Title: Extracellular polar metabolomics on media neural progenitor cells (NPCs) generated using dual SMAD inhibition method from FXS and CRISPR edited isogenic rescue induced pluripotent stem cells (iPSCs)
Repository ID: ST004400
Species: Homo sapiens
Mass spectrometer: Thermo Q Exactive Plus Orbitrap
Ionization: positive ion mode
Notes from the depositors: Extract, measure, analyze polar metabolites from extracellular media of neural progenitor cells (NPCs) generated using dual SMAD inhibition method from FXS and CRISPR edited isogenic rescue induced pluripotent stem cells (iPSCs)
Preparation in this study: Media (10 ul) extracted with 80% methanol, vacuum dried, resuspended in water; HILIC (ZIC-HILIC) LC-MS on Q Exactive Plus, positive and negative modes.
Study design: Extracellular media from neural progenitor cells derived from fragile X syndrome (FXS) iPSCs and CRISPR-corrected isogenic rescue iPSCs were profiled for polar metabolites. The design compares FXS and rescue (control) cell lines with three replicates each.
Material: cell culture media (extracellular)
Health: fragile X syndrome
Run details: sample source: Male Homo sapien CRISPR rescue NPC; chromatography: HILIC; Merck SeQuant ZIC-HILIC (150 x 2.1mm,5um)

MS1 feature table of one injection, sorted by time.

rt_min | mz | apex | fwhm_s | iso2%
11.53 | 156.042 | 4.4e5 | 55 | -
11.53 | 381.079 | 9.5e4 | 22 | -
11.53 | 268.080 | 7.1e4 | 22 | -
11.53 | 239.160 | 5.8e4 | 42 | -
11.53 | 140.107 | 5.8e4 | 22 | -
11.53 | 174.112 | 5.5e4 | 32 | -
11.53 | 365.206 | 4.3e4 | 9 | -
11.56 | 209.149 | 1.8e5 | 127 | -
11.56 | 203.223 | 5.2e4 | 17 | -
11.61 | 118.090 | 8.2e4 | 24 | -
11.61 | 114.078 | 8.0e4 | 81 | -
11.61 | 101.060 | 4.9e4 | 19 | -
11.61 | 267.963 | 4.4e4 | 9 | -
11.61 | 268.058 | 4.2e4 | 10 | -
11.63 | 197.128 | 1.1e5 | 110 | -
11.63 | 136.056 | 1.0e5 | 17 | -
11.63 | 119.084 | 8.4e4 | 73 | -
11.63 | 100.051 | 6.1e4 | 30 | -
11.65 | 72.045 | 6.4e4 | 40 | -
11.65 | 111.064 | 5.7e4 | 13 | -
11.65 | 304.186 | 4.9e4 | 13 | -
11.68 | 126.102 | 3.0e5 | 6 | -
11.68 | 165.067 | 6.4e4 | 46 | -
11.68 | 177.066 | 5.8e4 | 22 | -
11.70 | 141.051 | 2.5e5 | 252 | -
11.70 | 375.937 | 1.4e5 | 72 | -
11.70 | 189.134 | 1.1e5 | 17 | -
11.70 | 198.079 | 7.5e4 | 16 | -
11.70 | 218.081 | 6.9e4 | 16 | -
11.70 | 475.956 | 6.5e4 | 58 | -
11.70 | 271.111 | 6.3e4 | 23 | -
11.70 | 182.092 | 6.2e4 | 46 | -
11.70 | 334.961 | 5.8e4 | 42 | -
11.70 | 487.889 | 5.7e4 | 10 | -
11.70 | 96.958 | 5.0e4 | 27 | -
11.73 | 91.095 | 6.3e4 | 86 | -
11.73 | 210.123 | 5.4e4 | 12 | -
11.73 | 222.123 | 4.0e4 | 13 | -
11.75 | 105.106 | 9.0e4 | 46 | -
11.75 | 142.134 | 5.6e4 | 12 | -
11.75 | 180.138 | 5.3e4 | 17 | -
11.75 | 147.055 | 4.7e4 | 10 | -
11.75 | 158.117 | 4.7e4 | 16 | -
11.75 | 164.056 | 4.6e4 | 17 | -
11.77 | 191.139 | 1.4e5 | 33 | -
11.77 | 176.070 | 6.1e4 | 73 | -
11.77 | 142.122 | 5.0e4 | 7 | -
11.80 | 180.113 | 6.2e4 | 17 | -
11.82 | 365.105 | 9.0e4 | 29 | -
11.82 | 118.091 | 8.7e4 | 42 | -
11.82 | 119.040 | 5.3e4 | 14 | -
11.82 | 151.035 | 4.8e4 | 14 | -
11.82 | 109.029 | 4.5e4 | 23 | -
11.82 | 172.133 | 4.4e4 | 12 | -
11.82 | 192.138 | 4.2e4 | 10 | -
11.87 | 119.085 | 1.1e5 | 76 | -
11.87 | 219.134 | 7.4e4 | 85 | -
11.87 | 195.076 | 5.9e4 | 76 | -
11.87 | 174.160 | 4.3e4 | 26 | -
11.87 | 107.107 | 4.1e4 | 10 | -
11.89 | 197.008 | 7.0e4 | 70 | -
11.92 | 168.113 | 7.3e4 | 121 | -
11.92 | 103.123 | 5.8e4 | 14 | -
11.92 | 175.108 | 5.3e4 | 17 | -
11.92 | 156.138 | 5.1e4 | 25 | -
11.94 | 140.070 | 1.7e5 | 49 | -
11.94 | 85.029 | 6.0e4 | 20 | -
11.94 | 210.123 | 5.6e4 | 14 | -
11.94 | 238.118 | 5.5e4 | 65 | -
11.94 | 96.064 | 5.4e4 | 17 | -
11.94 | 103.087 | 4.9e4 | 12 | -
11.94 | 71.069 | 4.8e4 | 13 | -
11.94 | 101.060 | 4.5e4 | 20 | -
11.97 | 161.128 | 9.8e4 | 122 | -
11.97 | 203.081 | 6.4e4 | 36 | -
11.97 | 97.048 | 5.0e4 | 13 | -
11.97 | 89.060 | 5.0e4 | 35 | -
11.97 | 206.067 | 3.9e4 | 9 | -
11.99 | 128.953 | 2.1e5 | 79 | -
11.99 | 351.937 | 1.1e5 | 65 | -
11.99 | 253.118 | 8.4e4 | 23 | -
11.99 | 155.982 | 5.6e4 | 10 | -
11.99 | 140.107 | 5.6e4 | 17 | -
11.99 | 128.090 | 5.1e4 | 43 | -
11.99 | 147.168 | 4.8e4 | 12 | -
11.99 | 147.092 | 4.0e4 | 6 | -
12.01 | 136.067 | 1.0e5 | 49 | -
12.01 | 217.097 | 5.3e4 | 19 | -
12.01 | 417.376 | 4.6e4 | 23 | -
12.04 | 137.984 | 7.5e4 | 82 | -
12.04 | 182.023 | 6.8e4 | 26 | -
12.04 | 96.958 | 5.7e4 | 23 | -
12.06 | 126.103 | 3.5e5 | 20 | -
12.06 | 206.025 | 9.7e4 | 43 | -
12.06 | 207.113 | 6.3e4 | 22 | -
12.06 | 243.134 | 5.9e4 | 27 | -
12.06 | 487.890 | 5.8e4 | 27 | -
12.06 | 148.108 | 5.5e4 | 33 | -
12.09 | 230.139 | 7.9e4 | 86 | -
12.09 | 141.121 | 5.9e4 | 35 | -
12.09 | 267.963 | 4.9e4 | 36 | -
12.11 | 259.190 | 7.5e4 | 134 | -
12.11 | 278.995 | 7.4e4 | 63 | -
12.11 | 278.902 | 5.2e4 | 19 | -
12.11 | 188.139 | 4.7e4 | 10 | -
12.13 | 222.116 | 6.8e4 | 23 | -
12.13 | 152.082 | 6.0e4 | 30 | -
12.13 | 97.048 | 5.0e4 | 10 | -
12.13 | 117.066 | 4.3e4 | 17 | -
12.16 | 378.900 | 7.0e4 | 17 | -
12.16 | 259.128 | 7.0e4 | 60 | -
12.16 | 72.045 | 6.5e4 | 32 | -
12.16 | 237.123 | 5.2e4 | 12 | -
12.16 | 71.061 | 4.5e4 | 13 | -
12.16 | 133.079 | 4.4e4 | 17 | -
12.18 | 452.880 | 1.4e5 | 79 | -
12.18 | 136.056 | 1.1e5 | 50 | -
12.18 | 105.099 | 1.0e5 | 72 | -
12.18 | 198.080 | 8.6e4 | 22 | -
12.18 | 270.096 | 5.1e4 | 19 | -
12.18 | 268.075 | 5.0e4 | 10 | -
12.18 | 220.096 | 4.9e4 | 7 | -
12.18 | 172.169 | 3.7e4 | 14 | -
12.21 | 105.101 | 2.6e5 | 13 | -
12.21 | 88.073 | 1.2e5 | 46 | -
12.21 | 122.006 | 9.9e4 | 82 | -
12.21 | 156.149 | 7.8e4 | 121 | -
12.21 | 335.944 | 7.2e4 | 76 | -
12.21 | 374.903 | 6.5e4 | 17 | -
12.21 | 233.967 | 5.1e4 | 20 | -
12.21 | 177.095 | 5.0e4 | 16 | -
12.21 | 227.139 | 4.4e4 | 16 | -
12.23 | 131.085 | 3.4e5 | 253 | -
12.23 | 137.071 | 1.9e5 | 33 | -
12.23 | 118.082 | 9.1e4 | 89 | -
12.23 | 147.055 | 5.7e4 | 10 | -
12.23 | 208.144 | 4.9e4 | 7 | -
12.23 | 293.934 | 4.4e4 | 20 | -
12.25 | 177.066 | 6.5e4 | 56 | -
12.25 | 142.105 | 6.4e4 | 20 | -
12.25 | 75.094 | 3.9e4 | 12 | -
12.28 | 163.133 | 8.2e4 | 52 | -
12.28 | 176.070 | 6.2e4 | 46 | -
12.28 | 216.065 | 5.5e4 | 27 | -
12.28 | 220.118 | 5.3e4 | 19 | -
12.30 | 136.067 | 1.0e5 | 33 | -
12.30 | 114.128 | 6.4e4 | 58 | -
12.30 | 239.102 | 5.9e4 | 12 | -
12.33 | 145.062 | 8.6e4 | 145 | -
12.33 | 248.196 | 6.3e4 | 48 | -
12.35 | 180.113 | 5.4e4 | 17 | -
12.37 | 146.137 | 7.7e4 | 43 | -
12.37 | 81.034 | 6.4e4 | 24 | -
12.37 | 113.035 | 6.0e4 | 12 | -
12.37 | 85.029 | 5.6e4 | 10 | -
12.37 | 271.111 | 5.6e4 | 13 | -
12.37 | 100.040 | 5.1e4 | 32 | -
12.40 | 264.191 | 1.8e5 | 124 | -
12.40 | 195.134 | 4.9e4 | 12 | -
12.42 | 146.165 | 5.0e5 | 188 | -
12.42 | 105.122 | 1.5e5 | 109 | -
12.42 | 252.191 | 1.3e5 | 106 | -
12.42 | 164.056 | 5.7e4 | 23 | -
12.42 | 156.138 | 5.0e4 | 19 | -
12.45 | 137.071 | 2.6e5 | 14 | -
12.45 | 481.016 | 1.2e5 | 30 | -
12.45 | 385.028 | 9.4e4 | 29 | -
12.45 | 188.139 | 7.6e4 | 30 | -
12.45 | 358.218 | 7.6e4 | 22 | -
12.45 | 75.056 | 5.0e4 | 12 | -
12.45 | 268.245 | 4.3e4 | 16 | -
12.47 | 191.076 | 5.2e5 | 24 | -
12.47 | 251.135 | 1.0e5 | 23 | -
12.47 | 353.146 | 8.9e4 | 12 | -
12.47 | 502.998 | 6.7e4 | 22 | -
12.47 | 112.095 | 6.0e4 | 9 | -
12.47 | 243.134 | 5.8e4 | 7 | -
12.47 | 232.082 | 4.4e4 | 12 | -
12.49 | 268.186 | 4.8e5 | 32 | -
12.49 | 210.108 | 2.3e5 | 26 | -
12.49 | 130.091 | 1.2e5 | 16 | -
12.49 | 130.081 | 1.1e5 | 10 | -
12.49 | 183.079 | 1.1e5 | 53 | -
12.49 | 255.155 | 9.9e4 | 29 | -
12.49 | 206.025 | 7.9e4 | 19 | -
12.49 | 266.123 | 6.7e4 | 126 | -
12.49 | 293.218 | 6.2e4 | 10 | -
12.49 | 182.092 | 6.0e4 | 13 | -
12.49 | 326.228 | 5.3e4 | 10 | -
12.49 | 105.115 | 5.2e4 | 16 | -
12.52 | 358.200 | 4.0e5 | 13 | -
12.52 | 169.094 | 3.1e5 | 16 | -
12.52 | 363.046 | 3.0e5 | 29 | -
12.52 | 312.212 | 2.1e5 | 68 | -
12.52 | 337.169 | 1.9e5 | 19 | -
12.52 | 413.164 | 1.8e5 | 17 | -
12.52 | 238.176 | 1.6e5 | 26 | -
12.52 | 212.105 | 8.3e4 | 29 | -
12.52 | 345.035 | 6.9e4 | 22 | -
12.54 | 126.103 | 3.4e5 | 16 | -
